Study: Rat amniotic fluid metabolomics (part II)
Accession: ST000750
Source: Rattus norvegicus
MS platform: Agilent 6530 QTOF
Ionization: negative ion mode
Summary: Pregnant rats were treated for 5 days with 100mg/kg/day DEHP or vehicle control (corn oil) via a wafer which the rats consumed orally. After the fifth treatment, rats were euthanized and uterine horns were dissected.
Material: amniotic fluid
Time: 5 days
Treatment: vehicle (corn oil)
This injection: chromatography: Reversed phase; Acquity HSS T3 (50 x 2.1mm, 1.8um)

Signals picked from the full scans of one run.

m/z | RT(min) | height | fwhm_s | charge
377.268 | 20.18 | 9.7e2 | 12 | -
146.931 | 20.19 | 1.4e3 | 11 | -
221.843 | 20.19 | 1.3e3 | 32 | -
235.856 | 20.19 | 8.9e2 | 6 | -
283.262 | 20.19 | 9.3e2 | 15 | -
446.907 | 20.19 | 8.7e2 | 13 | -
283.191 | 20.21 | 1.6e3 | 7 | 1
192.926 | 20.21 | 9.8e2 | 5 | -
165.896 | 20.21 | 8.6e2 | 4 | -
198.932 | 20.22 | 9.6e2 | 18 | -
294.884 | 20.24 | 1.2e3 | 55 | -
225.065 | 20.24 | 2.0e3 | 9 | -
382.205 | 20.24 | 1.0e3 | 5 | -
239.084 | 20.24 | 8.4e2 | 8 | -
255.820 | 20.26 | 1.2e3 | 6 | -
134.892 | 20.27 | 3.0e3 | 6 | -
350.210 | 20.27 | 1.3e3 | 10 | -
217.863 | 20.28 | 9.0e2 | 6 | -
498.289 | 20.30 | 1.0e3 | 18 | -
267.849 | 20.30 | 9.9e2 | 8 | -
283.263 | 20.30 | 9.2e2 | 14 | -
279.866 | 20.34 | 1.4e3 | 20 | -
129.972 | 20.35 | 9.1e2 | 41 | -
184.914 | 20.36 | 9.1e2 | 30 | -
446.907 | 20.36 | 9.1e2 | 8 | -
187.872 | 20.36 | 8.6e2 | 5 | -
265.851 | 20.38 | 1.2e3 | 16 | -
190.927 | 20.39 | 1.5e3 | 39 | -
397.223 | 20.39 | 9.5e2 | 5 | -
243.889 | 20.40 | 8.7e2 | 17 | -
316.947 | 20.40 | 8.7e2 | 18 | -
211.917 | 20.41 | 9.6e2 | 28 | -
198.930 | 20.41 | 9.0e2 | 4 | -
257.817 | 20.42 | 1.1e3 | 5 | -
238.577 | 20.42 | 8.4e2 | 8 | -
239.085 | 20.43 | 8.4e2 | 7 | -
269.841 | 20.44 | 1.2e3 | 36 | -
281.863 | 20.44 | 1.0e3 | 56 | -
235.920 | 20.44 | 9.6e2 | 4 | -
255.823 | 20.44 | 1.3e3 | 49 | -
